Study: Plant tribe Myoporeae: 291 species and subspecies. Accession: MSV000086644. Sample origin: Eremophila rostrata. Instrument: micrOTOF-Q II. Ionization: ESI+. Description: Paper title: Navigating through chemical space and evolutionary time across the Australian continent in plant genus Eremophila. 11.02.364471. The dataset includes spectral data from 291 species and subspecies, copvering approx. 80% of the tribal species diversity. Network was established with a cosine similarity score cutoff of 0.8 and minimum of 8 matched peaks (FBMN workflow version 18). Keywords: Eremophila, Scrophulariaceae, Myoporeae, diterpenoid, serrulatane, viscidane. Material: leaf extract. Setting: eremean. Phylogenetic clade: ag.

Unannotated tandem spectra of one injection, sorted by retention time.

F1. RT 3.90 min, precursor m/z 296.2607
70.066 4
72.080 10
97.029 3
100.075 43
110.096 16
112.112 4
121.068 3
155.119 11
171.149 9
180.174 100
181.178 11
208.172 6

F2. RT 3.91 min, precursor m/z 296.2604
70.067 6
72.080 5
84.081 4
100.075 52
110.096 10
121.062 4
155.119 12
171.148 11
180.174 100
181.178 14
208.169 9
209.173 4

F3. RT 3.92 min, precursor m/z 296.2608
70.068 4
72.044 3
72.080 10
100.075 49
101.076 3
110.096 12
112.110 5
121.066 3
155.117 14
171.149 8
172.149 3
180.174 100
181.177 14
208.169 9

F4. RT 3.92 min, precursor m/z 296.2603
69.069 3
70.066 5
72.081 9
100.075 44
110.096 13
155.119 17
171.148 13
180.175 100
181.176 11
208.169 14

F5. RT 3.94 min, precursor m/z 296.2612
70.065 8
72.080 9
100.076 38
110.097 13
121.062 3
155.117 14
171.149 10
180.175 100
181.176 11
208.165 12
279.248 3
296.262 4

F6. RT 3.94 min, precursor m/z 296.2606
69.072 3
70.065 6
72.082 8
100.075 46
101.078 4
110.096 14
111.098 3
112.111 3
155.119 14
169.134 3
171.149 13
180.174 100
181.176 12
208.171 12

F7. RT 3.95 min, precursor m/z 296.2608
70.065 8
72.080 8
100.076 39
101.078 4
110.096 8
155.119 8
171.152 10
180.175 100
181.180 10
208.167 13

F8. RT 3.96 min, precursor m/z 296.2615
70.064 10
72.080 10
100.075 51
101.079 3
110.095 13
155.116 15
156.120 4
171.149 10
180.174 100
181.175 14
208.172 11
279.242 3

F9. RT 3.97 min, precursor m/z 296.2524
70.065 7
72.080 10
100.076 43
110.097 13
155.118 16
171.148 15
180.174 100
181.178 14
208.169 13

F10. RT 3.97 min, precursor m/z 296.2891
70.065 6
72.043 3
72.081 11
97.029 3
100.075 48
110.097 16
112.107 4
121.070 3
155.117 12
171.148 20
180.174 100
181.176 14
208.169 9

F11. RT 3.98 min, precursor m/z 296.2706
70.065 6
72.079 8
84.078 3
97.029 4
100.075 57
105.067 3
110.096 17
121.066 4
155.117 17
171.150 10
180.174 100
181.176 14
208.169 16
279.246 4

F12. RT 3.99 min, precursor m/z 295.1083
69.069 4
70.065 5
72.080 7
100.075 40
110.098 11
155.118 13
171.150 11
180.176 100
181.178 12
208.175 7

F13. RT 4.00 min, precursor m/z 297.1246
70.067 7
72.043 4
72.080 7
100.075 47
101.081 4
110.095 14
149.056 4
155.118 9
169.137 5
171.149 15
180.174 100
181.179 11
182.184 4
208.172 9
279.243 3

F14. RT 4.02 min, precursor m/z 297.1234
70.065 6
72.043 4
72.080 9
97.030 6
100.076 48
101.077 5
105.066 4
110.097 10
111.079 3
112.110 3
121.063 3
155.051 4
155.121 20
171.149 8
180.175 100
181.178 11
208.176 7

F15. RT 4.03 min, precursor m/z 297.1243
69.068 4
70.067 3
72.081 10
83.047 5
97.029 5
97.064 4
100.077 54
100.106 4
101.079 6
108.078 3
110.096 13
111.051 3
112.116 7
115.120 4
121.063 9
123.101 5
149.055 4
155.120 10
158.080 3
169.150 4
171.151 11
180.176 100
181.184 11
182.065 4
182.190 9
208.163 9
208.197 4
215.107 4

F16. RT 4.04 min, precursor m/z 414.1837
121.018 5
121.064 98
122.066 18
150.094 100
151.089 14
398.231 5
398.283 12
414.189 13

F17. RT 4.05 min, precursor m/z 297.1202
67.054 6
69.068 4
70.065 6
72.081 8
93.073 5
97.028 9
99.061 4
100.076 37
105.071 4
107.086 4
110.094 10
111.084 4
121.062 8
123.081 8
125.054 4
155.116 21
159.123 5
162.076 5
163.077 7
171.150 10
177.110 4
180.175 100
181.178 14
187.108 5
188.116 4
197.101 6
208.166 8
215.105 4

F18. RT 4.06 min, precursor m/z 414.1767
113.059 6
121.065 100
147.058 6
150.092 97
151.093 14
152.090 6
203.096 6
232.103 5
265.104 6
398.225 18

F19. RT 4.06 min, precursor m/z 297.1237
67.055 5
70.065 10
72.081 5
93.070 8
97.029 6
100.077 56
100.130 4
109.061 5
110.095 11
111.050 7
111.096 7
113.064 4
113.126 4
121.063 13
123.077 7
135.078 6
138.122 5
139.074 4
143.090 6
155.116 10
171.150 11
173.097 4
180.175 100
181.174 28
181.210 6
191.102 4
208.168 16
215.109 7

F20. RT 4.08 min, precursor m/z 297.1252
69.033 7
70.099 7
72.079 12
83.054 7
84.076 7
93.070 9
97.029 21
100.077 54
110.100 15
111.047 13
121.065 23
131.112 6
133.065 6
133.109 8
135.086 7
139.087 6
147.080 7
149.057 9
155.118 26
167.066 6
171.141 11
180.176 100
181.182 15
185.091 11
187.109 6
208.169 9
215.106 13
233.113 9

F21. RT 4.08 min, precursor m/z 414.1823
83.051 5
107.043 4
121.064 100
122.070 12
150.090 80
151.097 9
151.163 4
190.122 6
209.142 4
265.099 4
294.122 4
333.031 4
398.231 15

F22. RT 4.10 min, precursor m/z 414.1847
93.065 5
105.067 3
121.064 100
122.067 9
150.092 84
151.097 13
159.026 4
249.143 3
294.155 3
398.231 23
399.229 4
414.182 16

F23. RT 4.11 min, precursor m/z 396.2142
93.072 6
103.051 10
121.065 100
121.125 5
122.069 10
258.151 7
276.161 65
277.175 13
396.213 70

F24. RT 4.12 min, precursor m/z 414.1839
103.058 3
121.064 100
122.070 10
147.039 4
150.091 78
150.151 3
151.095 6
190.121 4
201.109 4
265.113 3
294.135 4
398.219 12
414.190 14

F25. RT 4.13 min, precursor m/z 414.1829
103.054 5
121.064 100
122.066 10
150.091 100
151.097 6
398.219 8
398.305 3
414.189 15

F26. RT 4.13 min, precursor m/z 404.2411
91.044 6
103.056 7
121.066 60
136.074 5
138.091 33
147.074 6
165.095 5
178.124 100
179.124 11
179.165 6
183.096 5
209.124 5
211.092 16
249.066 5
249.141 5

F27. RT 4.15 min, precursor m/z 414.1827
100.057 3
121.065 86
122.069 6
150.090 100
151.093 8
294.130 6
398.239 6
398.302 3

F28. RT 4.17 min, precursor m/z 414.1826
121.065 100
122.064 8
133.070 3
150.092 82
151.096 13
294.138 4
398.224 7

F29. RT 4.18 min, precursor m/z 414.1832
93.068 4
103.051 3
121.065 100
122.067 9
150.091 90
151.094 10
265.099 3
398.231 5
414.187 14

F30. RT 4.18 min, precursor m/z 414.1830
121.065 100
122.067 7
150.090 76
151.096 9
294.135 6
398.223 5

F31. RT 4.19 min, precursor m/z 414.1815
91.057 4
121.065 100
122.069 10
150.092 98
150.162 4
151.096 6
265.126 3
398.241 3

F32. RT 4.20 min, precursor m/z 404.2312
93.073 7
105.075 5
119.085 9
121.064 75
122.068 6
123.082 8
138.091 38
147.077 5
165.090 5
178.123 100
178.200 4
179.124 17
211.095 14

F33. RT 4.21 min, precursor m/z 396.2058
77.037 4
93.069 8
103.050 5
121.065 100
122.072 8
214.147 4
258.143 5
276.159 97
277.165 10
278.159 6

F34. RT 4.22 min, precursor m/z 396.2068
91.050 4
93.072 6
103.060 5
121.065 100
122.070 7
258.150 3
276.159 66
277.166 7

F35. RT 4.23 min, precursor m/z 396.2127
91.047 3
93.070 3
95.060 4
103.051 5
121.065 100
122.069 12
255.087 4
258.139 4
276.160 90
277.163 16
396.217 91

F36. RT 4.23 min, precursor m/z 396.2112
91.054 3
93.073 4
103.056 3
121.065 100
122.066 13
276.155 70
277.159 13
396.216 59

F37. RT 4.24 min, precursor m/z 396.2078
121.064 100
122.068 7
276.161 63
277.166 11

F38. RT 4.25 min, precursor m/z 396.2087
121.064 100
122.068 10
258.148 4
276.159 60
277.171 7

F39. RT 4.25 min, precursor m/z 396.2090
93.067 7
121.064 100
122.072 11
163.079 4
230.147 3
258.156 4
276.158 87
277.165 11
335.100 4

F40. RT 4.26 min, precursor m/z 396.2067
91.054 3
93.067 3
121.064 100
122.070 10
258.145 4
276.158 61
276.310 3
277.160 14
278.187 4

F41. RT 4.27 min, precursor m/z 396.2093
93.074 4
103.054 3
121.065 100
122.072 9
258.155 7
276.159 99
277.159 22
278.168 4

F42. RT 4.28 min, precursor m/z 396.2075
77.038 3
103.055 5
121.065 100
122.068 9
258.145 6
276.159 79
277.160 14

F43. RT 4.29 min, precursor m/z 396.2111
93.068 6
103.054 3
121.064 100
122.068 6
258.145 3
276.160 79
277.161 17
396.217 74

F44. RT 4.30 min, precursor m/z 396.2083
91.054 3
93.069 8
103.053 3
121.065 100
122.067 9
258.146 4
276.160 91
277.161 21
278.158 4

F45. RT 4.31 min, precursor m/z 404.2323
105.070 5
121.064 68
122.067 11
138.092 33
139.091 4
151.077 3
165.093 8
178.123 100
179.127 10
211.095 12

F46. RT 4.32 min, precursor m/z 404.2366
119.088 6
121.064 91
122.066 6
137.094 8
138.090 28
165.091 4
178.122 100
179.123 20
211.096 13
404.239 17

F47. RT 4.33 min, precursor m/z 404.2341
121.065 56
122.067 5
138.091 23
147.082 4
165.093 4
178.122 100
179.125 15
183.098 4
211.096 12
404.235 18

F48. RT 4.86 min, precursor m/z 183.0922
67.054 10
77.037 9
79.053 25
80.058 5
81.034 15
81.067 24
91.054 100
92.058 4
93.039 4
93.070 12
94.038 5
97.027 16
97.975 5
103.053 5
104.062 6
105.072 11
117.069 14
119.085 36
120.090 5
123.044 4
123.081 6
132.055 6
147.076 30

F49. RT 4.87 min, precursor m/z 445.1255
132.046 3
141.029 3
145.027 13
177.054 100
178.054 10
178.112 4
179.096 3

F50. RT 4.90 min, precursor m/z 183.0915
65.038 6
67.054 17
69.067 4
77.039 25
79.053 45
80.059 7
81.034 13
81.069 40
82.035 6
91.054 100
91.101 4
92.058 7
93.068 21
95.050 6
95.084 7
97.029 13
103.057 11
104.062 18
105.071 20
107.050 10
115.059 9
117.072 23
118.078 6
119.085 82
123.045 4
128.058 6
132.053 7
147.079 34

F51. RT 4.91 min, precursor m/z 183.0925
65.037 5
67.055 14
69.034 6
77.041 12
79.055 37
80.059 9
81.035 16
81.069 36
85.065 4
91.055 100
92.056 4
93.070 21
95.086 5
97.027 24
97.067 5
103.054 9
104.061 13
105.070 14
106.077 4
107.052 5
109.102 4
117.071 23
119.085 62
120.089 11
123.043 6
132.065 4
147.080 33
148.083 7
